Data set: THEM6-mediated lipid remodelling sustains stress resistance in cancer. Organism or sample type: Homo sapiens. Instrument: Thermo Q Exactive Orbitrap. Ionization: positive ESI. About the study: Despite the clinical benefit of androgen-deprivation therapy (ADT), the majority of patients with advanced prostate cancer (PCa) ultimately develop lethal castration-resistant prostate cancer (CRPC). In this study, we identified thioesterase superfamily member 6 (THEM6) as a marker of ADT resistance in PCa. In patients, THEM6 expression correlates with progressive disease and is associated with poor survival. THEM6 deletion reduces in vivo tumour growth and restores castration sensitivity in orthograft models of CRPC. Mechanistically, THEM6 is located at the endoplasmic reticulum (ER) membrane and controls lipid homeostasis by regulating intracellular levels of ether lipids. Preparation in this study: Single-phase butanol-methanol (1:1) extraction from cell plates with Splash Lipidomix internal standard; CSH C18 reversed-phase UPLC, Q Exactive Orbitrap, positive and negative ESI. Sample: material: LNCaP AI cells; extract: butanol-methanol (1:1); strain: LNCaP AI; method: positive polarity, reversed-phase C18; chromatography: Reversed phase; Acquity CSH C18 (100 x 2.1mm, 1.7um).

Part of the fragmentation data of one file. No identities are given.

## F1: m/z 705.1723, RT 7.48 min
m/z,intensità
86.0964,25
184.0734,999
185.0769,178
186.0777,29

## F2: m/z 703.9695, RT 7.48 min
m/z,intensità
86.0964,22
184.0733,999
185.0768,37

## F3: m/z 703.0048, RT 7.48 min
m/z,intensità
184.0731,999

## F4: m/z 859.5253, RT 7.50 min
m/z,intensità
95.0391,48
283.0184,999
299.9761,52
331.9767,56
395.9833,49
599.4921,80
619.3968,56
620.7766,68

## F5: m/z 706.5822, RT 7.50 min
m/z,intensità
86.0965,26
184.0734,999
185.0770,301
186.0778,238
187.0813,30

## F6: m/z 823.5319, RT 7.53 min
m/z,intensità
87.8873,166
120.9663,204
344.3457,251
459.2452,433
485.2632,929
542.4889,824
666.4766,999
725.5577,930

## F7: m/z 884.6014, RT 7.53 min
m/z,intensità
211.2613,52
215.2662,53
399.0716,56
884.6063,999

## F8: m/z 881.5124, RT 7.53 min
m/z,intensità
286.9902,999
368.3524,65
548.0272,65
614.7789,73
881.5104,672

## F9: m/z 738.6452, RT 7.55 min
m/z,intensità
86.0965,21
184.0735,999

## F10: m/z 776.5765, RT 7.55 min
m/z,intensità
78.9559,28
87.9945,33
184.0733,999
243.9517,34
297.1444,30
339.2900,52
776.5869,39

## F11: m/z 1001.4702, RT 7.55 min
m/z,intensità
117.8546,75
123.9244,83
286.9906,556
462.8087,87
488.3467,82
881.5153,999

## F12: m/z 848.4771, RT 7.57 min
m/z,intensità
75.0863,106
86.0965,184
146.9819,738
319.8514,133
344.3198,120
393.7228,133
461.7779,125
480.3457,140
492.2178,148
523.4699,214
545.4540,660
669.4461,797
728.5190,999
744.2802,141
